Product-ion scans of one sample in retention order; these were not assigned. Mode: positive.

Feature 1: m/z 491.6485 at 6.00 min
105.033:28,149.058:51,215.019:9,285.060:8,334.091:100,335.094:13,371.075:12,389.086:9,475.100:28,476.104:8

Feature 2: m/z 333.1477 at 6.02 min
105.033:30,106.036:3,149.058:100,150.061:11,178.999:3,197.010:6,215.019:9

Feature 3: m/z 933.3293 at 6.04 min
469.041:8,619.216:100,620.220:33,621.219:11,622.219:2,637.227:11,638.230:3

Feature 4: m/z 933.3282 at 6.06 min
373.221:4,469.041:8,619.216:100,620.220:32,621.218:11,637.226:11,638.230:4,669.322:7,670.325:2

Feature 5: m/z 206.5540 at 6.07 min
56.969:11,95.049:30,105.034:100,116.999:13,150.983:21,160.988:26,168.988:10,178.999:58,180.005:9,197.008:80

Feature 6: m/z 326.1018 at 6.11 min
105.032:59,106.037:6,149.057:100,150.063:10,181.033:7,199.043:8,215.017:4,225.058:6,267.052:4,303.067:6

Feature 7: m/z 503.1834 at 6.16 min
99.043:3,105.033:11,149.057:100,150.061:11,193.082:5,282.079:7,337.122:2

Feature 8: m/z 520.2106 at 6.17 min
99.044:4,105.033:12,149.057:100,150.062:12,184.071:19,193.085:7,333.089:4,334.091:5,337.122:3,517.378:4

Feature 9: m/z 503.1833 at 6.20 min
99.043:2,105.032:16,106.038:3,149.057:100,150.061:12,163.071:3,193.080:4,282.077:7,334.092:3,501.319:5

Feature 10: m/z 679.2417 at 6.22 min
337.099:60,338.102:12,365.130:100,366.133:23,367.141:4,387.073:4

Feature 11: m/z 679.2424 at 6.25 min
337.100:55,338.102:15,365.131:100,366.133:24,367.135:3,387.067:2,677.431:2

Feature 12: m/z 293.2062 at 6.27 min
81.069:5,95.049:7,105.031:15,121.065:7,151.112:17,177.127:7,178.998:12,197.008:11,215.019:21,293.205:100

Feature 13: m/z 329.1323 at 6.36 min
91.052:2,105.033:27,119.047:19,120.052:3,149.057:100,150.060:4,163.073:26,164.075:3

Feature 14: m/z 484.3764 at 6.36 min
89.058:64,133.085:100,177.107:59,215.022:28,229.212:43

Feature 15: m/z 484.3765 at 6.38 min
89.062:100,133.084:44,149.058:73,149.129:45,195.100:38,197.009:39,280.255:50,327.195:47,401.303:46

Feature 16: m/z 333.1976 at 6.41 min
95.049:2,105.033:26,149.058:100,150.062:11,197.009:5,215.021:4

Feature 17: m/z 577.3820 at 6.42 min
149.057:10,261.106:46,262.108:7,275.124:3,337.099:81,338.103:15,365.129:10,574.377:3,575.292:3,577.381:100

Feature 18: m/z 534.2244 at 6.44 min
105.032:6,113.059:3,149.057:100,150.061:10,193.084:8,194.085:2,347.098:3,351.136:4,531.357:9,532.364:3

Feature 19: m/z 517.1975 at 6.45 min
105.033:11,113.059:5,149.057:100,150.062:14,193.084:6,233.075:3,285.057:2,351.138:2,515.363:7

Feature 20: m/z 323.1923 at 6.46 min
109.002:8,136.998:100,155.009:18,167.078:5,195.077:13,197.011:5,211.072:6,215.018:5,223.071:10,251.061:5

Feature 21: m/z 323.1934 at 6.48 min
98.983:12,109.003:9,110.984:8,136.998:100,138.978:19,155.008:13,156.986:27,167.082:7,195.079:8,215.017:6

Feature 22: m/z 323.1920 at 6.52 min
98.983:11,109.003:13,110.984:9,136.998:100,138.975:19,155.007:15,156.987:20,197.007:8,215.021:14,223.074:9

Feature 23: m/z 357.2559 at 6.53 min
105.032:40,106.036:3,149.055:4,163.072:45,164.076:5,355.277:4,357.256:100

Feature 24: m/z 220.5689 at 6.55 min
95.048:21,105.034:81,106.036:13,150.982:23,160.989:11,168.992:22,178.998:34,197.010:95,215.019:100,216.023:9

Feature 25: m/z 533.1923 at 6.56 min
105.032:75,163.072:56,164.075:9,215.019:12,362.121:75,363.124:9,503.130:100,504.132:28,521.139:12,531.355:9

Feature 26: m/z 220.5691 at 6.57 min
77.037:6,95.051:14,105.033:43,150.980:24,160.988:17,168.992:19,178.999:39,197.009:75,215.019:100,216.024:11

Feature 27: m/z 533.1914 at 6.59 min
105.032:99,163.072:70,164.076:10,215.019:11,362.122:83,399.103:13,503.130:100,504.134:34,521.140:14,531.358:29

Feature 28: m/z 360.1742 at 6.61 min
105.033:93,106.035:6,163.073:100,164.077:11,178.998:4,197.011:6,215.020:12,357.252:2,358.258:4

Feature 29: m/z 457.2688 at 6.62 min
95.086:1,105.032:2,149.056:1,163.074:1,197.008:1,291.154:1,313.158:1,454.185:2,455.192:1,457.269:100

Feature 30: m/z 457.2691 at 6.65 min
105.033:2,109.102:1,149.057:2,163.072:1,215.021:1,247.129:1,435.084:1,454.182:6,455.187:2,457.269:100

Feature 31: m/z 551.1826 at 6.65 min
105.032:10,149.057:100,150.061:10,193.083:7

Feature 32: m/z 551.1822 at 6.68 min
105.033:12,149.057:100,150.060:11,163.071:3,193.082:8,548.373:4

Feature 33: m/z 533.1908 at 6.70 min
105.032:78,163.073:91,301.103:30,362.121:100,363.124:13,381.095:14,399.105:49,503.129:91,504.131:28,521.138:32

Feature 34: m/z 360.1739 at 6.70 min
105.032:83,106.036:6,163.073:100,164.075:10,178.999:5,197.009:9,215.018:11

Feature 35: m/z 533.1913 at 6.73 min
105.032:86,163.073:100,215.019:15,301.103:34,362.121:92,381.094:19,399.104:60,503.128:92,504.132:30,521.139:37

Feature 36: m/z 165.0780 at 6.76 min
77.039:18,95.048:27,105.034:100,106.037:13

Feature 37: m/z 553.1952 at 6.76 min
105.033:11,149.057:75,150.061:9,163.071:6,193.082:5,333.088:17,334.091:4,431.160:14,432.164:3,553.194:100

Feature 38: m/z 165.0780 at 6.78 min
77.039:18,95.048:32,96.052:3,105.034:100,106.036:13

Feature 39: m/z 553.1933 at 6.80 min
105.033:7,149.057:23,163.072:10,333.088:18,334.091:5,362.118:4,431.159:14,550.317:3,551.315:4,553.195:100

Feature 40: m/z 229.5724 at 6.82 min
56.967:4,77.040:5,95.049:8,105.032:54,106.040:4,160.990:16,178.998:31,197.009:66,215.018:100,216.023:6

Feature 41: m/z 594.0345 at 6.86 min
89.061:43,121.065:43,133.086:100,144.077:33,166.090:29,177.112:54,247.204:56,291.233:32,407.202:42,451.230:43

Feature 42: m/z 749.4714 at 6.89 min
89.063:5,133.088:14,144.079:4,166.093:4,177.115:7,247.210:8,291.237:6,746.451:9,746.957:8,749.462:100

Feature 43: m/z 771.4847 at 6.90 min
89.062:4,133.089:12,144.080:4,177.116:7,247.210:7,291.237:7,768.467:9,768.975:9,769.483:5,771.475:100

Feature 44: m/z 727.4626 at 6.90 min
89.063:47,133.088:100,144.080:34,166.094:27,177.115:63,247.210:77,291.237:63,724.440:99,724.944:75,725.450:38

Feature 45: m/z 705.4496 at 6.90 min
133.089:3,163.078:3,365.143:100,366.146:19,702.425:3,702.929:2

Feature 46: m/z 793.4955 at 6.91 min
89.062:4,133.089:11,166.093:5,177.115:7,247.210:7,291.237:6,790.480:7,790.989:8,791.502:5,793.490:100

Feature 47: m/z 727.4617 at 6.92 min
89.063:4,133.089:10,144.081:3,177.117:6,247.211:6,291.239:5,724.446:8,724.948:8,725.454:4,727.453:100

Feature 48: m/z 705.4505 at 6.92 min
89.063:4,133.090:10,177.117:5,247.212:6,291.239:5,365.145:77,366.149:15,702.431:10,702.935:7,705.440:100

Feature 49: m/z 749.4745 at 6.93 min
89.063:4,133.089:10,166.095:4,177.117:5,247.212:6,291.240:6,746.457:9,746.967:7,747.470:4,749.467:100

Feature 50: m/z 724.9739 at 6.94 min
89.063:46,121.068:26,133.090:100,144.081:38,166.094:27,177.117:63,247.211:80,291.240:54,407.215:23,451.243:25

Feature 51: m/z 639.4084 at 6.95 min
89.063:3,121.069:3,133.090:8,177.117:5,247.212:5,291.240:3,636.392:12,636.893:8,637.394:4,639.400:100

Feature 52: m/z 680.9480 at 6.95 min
89.063:24,121.069:21,133.090:64,144.081:21,177.118:38,247.213:46,291.240:33,337.113:38,365.146:100,366.150:21

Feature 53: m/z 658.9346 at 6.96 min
89.063:37,121.068:32,133.090:100,144.081:28,166.096:26,177.117:45,247.213:74,291.241:51,407.213:24,451.242:25

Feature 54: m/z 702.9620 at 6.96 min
89.063:28,121.068:21,133.090:84,144.081:28,166.095:20,177.117:37,247.213:57,291.240:43,365.146:100,407.217:17

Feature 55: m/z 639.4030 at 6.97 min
89.063:4,121.068:3,133.089:7,144.081:2,177.117:3,247.212:5,636.390:11,636.892:8,637.391:4,639.399:100

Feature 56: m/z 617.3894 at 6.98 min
89.063:4,121.069:3,133.089:6,177.117:3,247.212:4,540.018:3,614.377:12,614.878:8,615.378:4,617.385:100

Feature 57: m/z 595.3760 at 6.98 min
89.063:3,121.068:3,133.090:7,177.116:3,247.212:5,291.238:2,592.363:11,592.864:7,593.362:5,595.371:100

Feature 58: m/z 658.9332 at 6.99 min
89.063:47,121.068:42,133.090:100,144.081:43,166.095:34,177.117:57,247.211:74,291.239:51,365.146:30,451.241:27

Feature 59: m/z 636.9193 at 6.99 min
89.063:44,121.068:34,133.089:100,144.082:23,166.095:29,177.117:50,247.212:74,291.240:42,407.215:28,451.243:33

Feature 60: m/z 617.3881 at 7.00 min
89.063:3,121.068:4,133.089:7,177.116:3,247.212:5,540.017:6,614.374:11,614.877:8,615.378:4,617.383:100

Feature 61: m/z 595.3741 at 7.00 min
89.063:3,121.068:4,133.090:7,177.117:2,247.211:5,291.239:2,592.359:11,592.862:8,593.363:4,595.370:100

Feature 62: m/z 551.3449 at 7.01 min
89.063:4,121.068:5,133.089:7,177.117:3,247.212:5,548.334:13,548.835:9,549.333:9,549.664:4,551.343:100

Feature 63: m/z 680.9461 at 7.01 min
89.063:18,133.090:40,166.094:12,177.116:21,247.211:25,291.239:19,337.113:44,365.144:100,366.149:21,407.211:12

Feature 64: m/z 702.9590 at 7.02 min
89.064:32,121.068:32,133.089:100,144.081:31,166.094:27,177.117:44,247.210:64,291.239:50,365.145:92,451.241:31

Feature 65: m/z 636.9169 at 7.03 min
89.063:52,121.068:37,133.089:100,144.080:26,177.116:44,247.210:70,291.239:46,337.112:27,451.241:29,495.268:23

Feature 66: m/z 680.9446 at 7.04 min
89.063:10,133.089:28,177.118:13,247.211:18,291.239:13,337.111:42,338.116:8,365.144:100,366.147:19,451.245:8

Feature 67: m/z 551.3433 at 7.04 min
89.063:3,121.067:4,133.090:6,177.116:4,247.212:4,548.334:13,548.833:7,549.334:6,549.663:3,551.342:100

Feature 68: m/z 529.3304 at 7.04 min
89.063:3,121.067:5,133.089:6,165.093:3,247.208:5,451.242:3,526.319:15,526.820:11,527.321:6,529.328:100

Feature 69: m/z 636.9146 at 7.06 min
89.062:49,121.066:34,133.088:100,144.079:49,177.116:60,247.211:66,291.237:59,337.111:73,338.113:46,451.240:35

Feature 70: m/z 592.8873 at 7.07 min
89.062:43,121.068:48,133.088:100,144.080:37,165.093:29,177.115:48,247.208:79,291.237:48,407.213:28,451.240:32

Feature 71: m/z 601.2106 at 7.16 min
133.086:2,233.081:20,234.083:3,261.111:2,365.139:3,381.098:24,382.100:4,479.172:7,480.173:2,601.210:100

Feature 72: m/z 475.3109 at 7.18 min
89.063:4,133.089:8,177.113:4,277.098:3,449.167:5,451.205:4,472.303:22,472.804:13,473.348:59,475.311:100

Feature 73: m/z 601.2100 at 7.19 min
133.086:2,233.080:18,234.084:2,261.113:2,365.139:2,381.098:21,382.101:5,479.172:14,480.176:4,601.210:100

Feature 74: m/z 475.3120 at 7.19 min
89.061:4,133.087:7,177.115:4,449.173:4,451.205:4,454.176:3,472.301:20,472.804:15,473.349:58,475.311:100

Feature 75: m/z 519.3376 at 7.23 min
89.063:2,133.087:3,449.173:4,472.190:2,474.188:2,516.325:9,516.375:2,516.832:7,517.376:32,519.336:100

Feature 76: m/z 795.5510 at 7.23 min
793.538:1,795.551:100

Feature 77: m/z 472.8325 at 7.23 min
89.062:100,133.088:95,144.078:75,177.115:81,221.047:33,333.188:38,449.172:46,450.283:33,450.787:40,470.289:32

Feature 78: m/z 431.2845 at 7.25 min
89.062:15,133.085:19,251.081:13,277.101:10,406.768:8,428.273:72,428.777:57,429.281:30,429.322:86,431.282:100

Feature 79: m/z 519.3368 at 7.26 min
89.061:3,133.087:4,166.092:1,449.171:3,451.167:2,516.328:9,516.375:2,516.828:9,517.379:13,519.336:100

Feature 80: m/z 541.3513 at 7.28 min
89.061:4,133.089:5,144.076:2,177.113:3,289.162:1,538.340:11,538.844:7,539.344:4,539.845:1,541.351:100

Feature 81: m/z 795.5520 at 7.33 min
133.087:1,795.552:100

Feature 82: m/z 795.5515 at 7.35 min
133.086:1,795.552:100

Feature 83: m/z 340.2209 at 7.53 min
105.036:22,161.066:15,163.029:15,163.077:28,207.055:22,233.074:15,251.082:25,277.099:24,318.207:14,340.220:100

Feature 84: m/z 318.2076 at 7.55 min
149.060:31,150.065:26,163.029:16,183.080:17,207.055:43,233.071:23,251.082:45,277.098:29,296.197:24,318.207:100

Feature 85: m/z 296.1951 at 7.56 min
161.067:42,163.031:21,183.079:31,189.046:21,205.091:29,207.057:44,233.071:41,251.083:50,277.097:28,296.195:100

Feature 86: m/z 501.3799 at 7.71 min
397.180:1,415.186:2,433.194:5,434.200:1,441.327:1,451.208:2,498.284:1,499.284:1,499.378:14,501.379:100

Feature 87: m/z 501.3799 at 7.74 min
397.176:1,415.185:3,416.188:1,433.194:4,434.204:1,451.203:2,498.280:2,499.290:1,499.376:11,501.379:100

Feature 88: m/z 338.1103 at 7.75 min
98.976:38,116.988:47,135.118:25,158.996:64,177.004:49,338.110:100

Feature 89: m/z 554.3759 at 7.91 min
133.085:4,385.188:3,551.368:8,551.652:3,552.358:4,554.374:100

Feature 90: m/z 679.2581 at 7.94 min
337.107:46,338.107:9,365.138:100,366.141:22,367.155:3,677.487:78

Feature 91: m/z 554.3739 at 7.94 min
327.198:5,551.363:14,551.863:6,552.375:6,554.376:100

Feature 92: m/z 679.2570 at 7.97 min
337.105:32,338.111:7,365.138:75,366.141:17,367.143:2,677.486:100

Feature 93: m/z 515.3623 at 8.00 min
115.964:3,313.216:3,397.279:8,439.282:2,513.364:25,515.362:100

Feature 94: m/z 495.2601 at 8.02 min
89.062:6,133.086:8,283.174:6,383.134:12,439.199:46,440.194:9,493.328:28,495.261:100

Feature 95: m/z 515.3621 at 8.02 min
209.000:2,397.278:3,398.279:3,399.292:2,415.284:3,477.333:3,513.358:25,515.360:100

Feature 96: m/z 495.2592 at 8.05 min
133.089:10,329.083:10,365.196:12,385.150:51,386.152:13,439.195:21,441.212:100,442.214:18,493.332:24,495.257:66

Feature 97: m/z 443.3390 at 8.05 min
121.100:4,259.029:5,389.173:5,441.321:13,443.334:100

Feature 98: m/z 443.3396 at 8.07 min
95.087:5,135.117:5,259.035:5,315.102:7,333.108:6,389.171:8,441.324:20,443.337:100

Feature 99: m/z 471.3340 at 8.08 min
139.005:7,157.013:5,469.319:12,471.332:100

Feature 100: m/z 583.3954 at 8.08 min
89.061:3,133.086:4,558.011:3,580.381:4,580.889:2,581.385:5,583.395:100

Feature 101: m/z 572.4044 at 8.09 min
89.062:12,117.093:28,133.090:15,261.111:43,337.108:100,365.137:24,389.256:15,569.401:38,569.867:13,570.411:22

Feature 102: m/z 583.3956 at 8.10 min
133.088:2,175.133:2,337.106:4,558.020:2,580.381:6,581.304:3,581.407:3,583.395:100

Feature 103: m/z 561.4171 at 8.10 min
117.092:9,175.135:5,325.196:5,559.386:100

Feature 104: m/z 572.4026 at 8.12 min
117.091:63,175.133:31,261.110:81,337.108:100,365.146:30,389.247:41,447.293:28,505.335:38,563.382:37,569.396:54

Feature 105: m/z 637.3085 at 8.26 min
147.118:6,337.025:25,393.089:36,469.120:5,525.183:32,526.186:10,581.246:100,582.249:32,583.252:6,637.309:42

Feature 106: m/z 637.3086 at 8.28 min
147.118:7,337.026:28,393.088:39,394.091:6,525.183:32,526.185:9,581.246:100,582.249:30,583.256:6,637.308:36

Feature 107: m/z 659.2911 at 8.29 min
136.061:3,391.164:2,583.245:2,639.309:2,643.463:2,657.458:11,659.291:100

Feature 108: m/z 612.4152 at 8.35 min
209.058:2,269.139:3,315.097:2,317.171:2,561.252:2,608.874:7,609.378:8,609.912:4,610.338:3,612.415:100

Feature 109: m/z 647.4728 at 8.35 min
337.106:100,338.112:10,644.399:5,645.404:4,645.448:3,647.474:95

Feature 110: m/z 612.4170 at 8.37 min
117.094:2,315.107:2,323.076:1,608.873:10,609.333:6,609.380:11,609.880:4,610.323:2,610.368:2,612.416:100

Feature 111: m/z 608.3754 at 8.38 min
367.115:5,383.278:6,401.297:6,445.312:10,489.344:8,533.371:8,605.449:20,606.407:9,606.454:6,608.371:100

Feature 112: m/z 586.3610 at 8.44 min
125.003:7,367.116:5,427.296:5,445.316:7,489.343:8,490.347:5,577.401:5,583.395:11,584.396:5,586.361:100

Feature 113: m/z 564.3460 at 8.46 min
207.137:22,323.088:12,367.113:7,368.351:7,427.310:7,445.314:8,561.391:7,561.436:9,562.386:9,564.347:100

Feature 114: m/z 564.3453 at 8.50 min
125.000:11,207.101:12,207.136:40,251.128:11,267.157:11,309.279:28,411.145:9,533.368:12,561.381:12,564.348:100

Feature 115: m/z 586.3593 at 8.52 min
125.001:8,323.086:11,367.113:9,445.313:10,489.340:14,577.392:8,583.400:22,583.898:9,584.393:11,586.361:100

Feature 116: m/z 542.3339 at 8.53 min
323.083:11,367.118:9,401.285:18,411.146:8,445.312:12,455.167:8,489.344:16,533.360:9,539.368:11,542.333:100

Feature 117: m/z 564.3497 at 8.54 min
207.100:19,207.137:57,251.123:11,267.157:11,323.085:12,368.360:11,489.341:14,561.387:24,561.883:12,564.345:100

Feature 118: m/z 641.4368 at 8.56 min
133.084:1,169.027:1,325.200:8,337.105:5,637.890:2,638.358:1,638.425:1,638.869:1,639.890:1,641.437:100

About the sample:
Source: Homo sapiens
Acquired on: maXis
Preparation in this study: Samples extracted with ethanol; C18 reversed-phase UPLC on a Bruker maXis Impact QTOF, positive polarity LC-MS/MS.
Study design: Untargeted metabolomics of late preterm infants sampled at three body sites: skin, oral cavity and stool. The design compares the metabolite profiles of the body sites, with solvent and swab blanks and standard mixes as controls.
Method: C18 RP-UPLC maXis Impact positive mode
Material: skin swab
Clinical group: healthy late preterm infant
Repository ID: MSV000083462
